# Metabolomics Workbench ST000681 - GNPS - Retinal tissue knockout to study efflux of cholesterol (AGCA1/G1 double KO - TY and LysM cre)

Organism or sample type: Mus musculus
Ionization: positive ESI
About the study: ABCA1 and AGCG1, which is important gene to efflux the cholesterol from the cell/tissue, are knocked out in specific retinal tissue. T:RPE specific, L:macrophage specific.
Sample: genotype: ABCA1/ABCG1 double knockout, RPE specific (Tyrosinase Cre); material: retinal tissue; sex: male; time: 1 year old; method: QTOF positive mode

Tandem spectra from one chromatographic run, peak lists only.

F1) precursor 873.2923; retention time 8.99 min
|n|Mass|RA|
|-----|-----|-----|
|1|832.580|10|
|2|832.243|100|
|3|778.660|7|
|4|762.597|38|
|5|760.588|19|
|6|743.616|4|
|7|647.458|18|
|8|503.111|5|
|9|429.092|5|
|10|359.026|4|
|11|355.069|26|
|12|299.062|10|
|13|239.096|6|
|14|59.064|5|

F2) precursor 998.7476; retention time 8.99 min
|n|Mass|RA|
|-----|-----|-----|
|1|998.755|100|
|2|939.682|6|
|3|873.269|14|
|4|832.599|1|
|5|832.242|30|
|6|815.688|3|
|7|778.578|1|
|8|762.599|12|
|9|760.579|5|
|10|743.627|2|
|11|647.461|5|
|12|503.108|1|
|13|355.071|4|
|14|299.062|1|

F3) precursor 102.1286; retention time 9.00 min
|n|Mass|RA|
|-----|-----|-----|
|1|102.129|100|
|2|84.084|1|
|3|74.098|3|
|4|72.083|1|
|5|60.084|20|
|6|60.047|45|
|7|58.067|6|
|8|57.073|1|

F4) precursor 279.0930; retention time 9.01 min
|n|Mass|RA|
|-----|-----|-----|
|1|269.228|3|
|2|205.086|16|
|3|149.823|3|
|4|149.024|100|
|5|121.030|10|
|6|65.041|1|
|7|57.073|2|

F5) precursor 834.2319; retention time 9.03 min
|n|Mass|RA|
|-----|-----|-----|
|1|814.659|38|
|2|814.539|35|
|3|803.544|19|
|4|788.616|100|
|5|757.639|4|
|6|757.545|4|
|7|694.539|7|
|8|663.449|5|
|9|629.548|11|
|10|579.536|29|
|11|413.266|48|
|12|355.069|4|
|13|197.082|7|
|14|184.074|40|

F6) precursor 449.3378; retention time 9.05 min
|n|Mass|RA|
|-----|-----|-----|
|1|449.338|31|
|2|383.330|46|
|3|383.139|3|
|4|301.140|22|
|5|145.105|1|
|6|59.064|100|

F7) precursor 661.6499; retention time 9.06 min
|n|Mass|RA|
|-----|-----|-----|
|1|661.657|4|
|2|626.608|47|
|3|626.524|8|
|4|626.422|2|
|5|591.616|1|
|6|579.578|2|
|7|579.538|18|
|8|579.290|13|
|9|449.340|11|
|10|383.329|9|
|11|346.340|1|
|12|327.254|1|
|13|301.141|100|
|14|300.194|1|

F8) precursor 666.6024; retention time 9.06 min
|n|Mass|RA|
|-----|-----|-----|
|1|666.607|36|
|2|661.649|6|
|3|661.625|4|
|4|661.577|4|
|5|643.640|3|
|6|626.608|72|
|7|626.511|4|
|8|579.530|23|
|9|579.293|13|
|10|449.337|11|
|11|383.334|12|
|12|360.348|4|
|13|346.337|5|
|14|301.141|100|

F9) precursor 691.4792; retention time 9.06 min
|n|Mass|RA|
|-----|-----|-----|
|1|666.604|38|
|2|661.649|4|
|3|661.611|3|
|4|661.577|2|
|5|626.614|33|
|6|579.546|7|
|7|579.519|3|
|8|579.296|8|
|9|551.497|4|
|10|449.334|5|
|11|413.265|100|
|12|403.251|2|
|13|383.322|6|
|14|301.141|77|

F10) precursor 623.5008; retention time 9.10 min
|n|Mass|RA|
|-----|-----|-----|
|1|623.500|100|
|2|606.640|4|
|3|606.609|7|
|4|440.385|4|
|5|440.334|15|
|6|440.301|67|
|7|423.294|4|
|8|423.261|7|
|9|337.284|4|
|10|235.171|48|
|11|198.990|14|
|12|179.107|6|
|13|173.114|3|
|14|59.063|3|

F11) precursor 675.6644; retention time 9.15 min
|n|Mass|RA|
|-----|-----|-----|
|1|675.664|11|
|2|658.637|8|
|3|642.880|22|
|4|642.666|19|
|5|642.473|36|
|6|642.297|26|
|7|642.121|3|
|8|642.086|28|
|9|641.922|7|
|10|641.690|24|
|11|640.626|100|
|12|638.590|8|
|13|360.351|62|
|14|281.284|5|

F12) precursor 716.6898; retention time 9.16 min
|n|Mass|RA|
|-----|-----|-----|
|1|716.692|100|
|2|696.596|95|
|3|642.634|10|
|4|581.542|3|
|5|59.064|37|

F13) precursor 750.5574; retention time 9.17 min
|n|Mass|RA|
|-----|-----|-----|
|1|750.553|11|
|2|733.694|1|
|3|716.693|100|
|4|716.575|1|
|5|716.450|1|
|6|696.593|39|
|7|642.635|4|
|8|88.113|1|

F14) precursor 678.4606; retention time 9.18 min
|n|Mass|RA|
|-----|-----|-----|
|1|661.648|2|
|2|643.637|100|
|3|642.636|8|
|4|641.632|7|
|5|639.624|14|
|6|363.363|4|
|7|362.360|8|
|8|361.356|7|
|9|360.353|3|
|10|359.348|4|

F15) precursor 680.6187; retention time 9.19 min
|n|Mass|RA|
|-----|-----|-----|
|1|680.621|100|
|2|678.677|1|
|3|678.457|6|
|4|663.454|2|
|5|645.645|2|
|6|643.641|3|
|7|641.627|1|
|8|607.389|1|
|9|362.361|1|

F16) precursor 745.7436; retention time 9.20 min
|n|Mass|RA|
|-----|-----|-----|
|1|745.742|28|
|2|703.696|14|
|3|703.576|5|
|4|680.623|100|
|5|184.075|1|
|6|88.113|15|
|7|88.077|1|

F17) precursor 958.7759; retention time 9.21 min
|n|Mass|RA|
|-----|-----|-----|
|1|958.774|36|
|2|746.707|5|
|3|746.575|1|
|4|745.740|3|
|5|703.700|1|
|6|680.622|100|
|7|640.629|1|
|8|301.142|31|

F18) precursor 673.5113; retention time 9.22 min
|n|Mass|RA|
|-----|-----|-----|
|1|673.503|2|
|2|661.662|12|
|3|661.614|4|
|4|661.574|2|
|5|661.509|2|
|6|661.438|2|
|7|643.638|57|
|8|641.626|3|
|9|638.616|100|
|10|629.590|2|
|11|362.360|4|
|12|361.352|2|
|13|360.350|2|
|14|358.342|17|

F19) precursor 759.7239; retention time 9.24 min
|n|Mass|RA|
|-----|-----|-----|
|1|759.726|6|
|2|679.616|100|
|3|644.637|24|
|4|642.633|2|
|5|640.632|3|
|6|362.359|1|
|7|184.074|1|
|8|102.128|1|
|9|102.092|2|

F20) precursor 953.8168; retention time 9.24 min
|n|Mass|RA|
|-----|-----|-----|
|1|759.728|11|
|2|759.599|20|
|3|699.594|1|
|4|696.583|1|
|5|679.612|50|
|6|675.664|43|
|7|658.639|2|
|8|644.642|8|
|9|640.629|100|
|10|360.353|7|
|11|279.159|45|
|12|205.086|10|
|13|184.072|1|
|14|149.024|6|

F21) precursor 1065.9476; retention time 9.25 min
|n|Mass|RA|
|-----|-----|-----|
|1|1065.948|8|
|2|953.786|20|
|3|953.565|1|
|4|759.727|3|
|5|759.602|4|
|6|679.615|11|
|7|675.669|34|
|8|640.629|100|
|9|391.284|34|
|10|360.353|6|
|11|279.160|19|
|12|205.087|3|
|13|167.036|1|
|14|149.023|5|

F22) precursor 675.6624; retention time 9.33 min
|n|Mass|RA|
|-----|-----|-----|
|1|675.667|12|
|2|658.641|1|
|3|640.629|100|
|4|360.353|16|

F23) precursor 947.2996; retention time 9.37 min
|n|Mass|RA|
|-----|-----|-----|
|1|906.807|5|
|2|906.738|5|
|3|906.677|4|
|4|906.611|1|
|5|906.565|1|
|6|906.521|2|
|7|906.257|100|
|8|503.106|1|
|9|429.089|12|
|10|359.032|2|
|11|355.071|7|
|12|299.064|2|
|13|239.096|2|
|14|59.063|3|

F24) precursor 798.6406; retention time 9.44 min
|n|Mass|RA|
|-----|-----|-----|
|1|798.638|100|
|2|778.651|33|
|3|761.620|7|
|4|743.622|26|
|5|712.646|20|
|6|603.535|59|
|7|603.438|12|
|8|535.374|8|
|9|495.440|9|
|10|491.343|12|
|11|439.379|7|
|12|391.286|8|
|13|198.083|7|
|14|197.080|9|

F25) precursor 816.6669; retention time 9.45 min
|n|Mass|RA|
|-----|-----|-----|
|1|816.666|43|
|2|799.642|5|
|3|798.637|100|
|4|778.653|16|
|5|778.603|6|
|6|761.637|5|
|7|743.623|14|
|8|712.643|11|
|9|603.534|28|
|10|603.439|6|
|11|491.340|5|
|12|391.287|9|
|13|198.085|7|
|14|197.081|10|

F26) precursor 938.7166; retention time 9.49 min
|n|Mass|RA|
|-----|-----|-----|
|1|938.715|82|
|2|833.812|3|
|3|833.768|3|
|4|833.731|2|
|5|833.585|100|
|6|833.491|2|
|7|830.954|1|
|8|695.502|6|
|9|625.625|4|
|10|625.521|20|
|11|593.456|15|
|12|385.277|2|
|13|339.290|2|
|14|269.223|3|

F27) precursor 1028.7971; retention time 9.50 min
|n|Mass|RA|
|-----|-----|-----|
|1|1028.805|100|
|2|969.719|1|
|3|938.881|1|
|4|938.836|1|
|5|938.718|30|
|6|938.584|2|
|7|833.803|1|
|8|833.586|15|
|9|695.507|2|
|10|625.524|3|
|11|593.456|6|
|12|385.274|1|
|13|184.074|6|

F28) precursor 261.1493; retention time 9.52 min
|n|Mass|RA|
|-----|-----|-----|
|1|261.151|100|
|2|242.975|34|
|3|201.065|73|
|4|178.054|47|
|5|177.060|47|
|6|177.042|33|
|7|176.996|59|
|8|159.029|28|
|9|159.008|37|
|10|158.010|58|
|11|141.002|61|
|12|140.000|63|
|13|116.985|33|
|14|98.977|64|

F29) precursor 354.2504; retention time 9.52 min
|n|Mass|RA|
|-----|-----|-----|
|1|354.255|78|
|2|337.222|100|
|3|277.171|14|
|4|261.154|21|
|5|261.130|70|
|6|219.080|15|
|7|219.042|11|
|8|196.021|14|
|9|177.041|19|
|10|175.130|21|
|11|88.115|19|
|12|87.046|20|
|13|74.099|18|
|14|59.053|46|

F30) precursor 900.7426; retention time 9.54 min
|n|Mass|RA|
|-----|-----|-----|
|1|900.733|77|
|2|883.711|12|
|3|699.639|22|
|4|699.576|3|
|5|699.492|100|
|6|664.631|15|
|7|601.516|27|
|8|579.534|22|
|9|555.477|18|
|10|449.336|26|
|11|412.290|2|
|12|395.263|2|
|13|385.273|4|
|14|311.234|3|
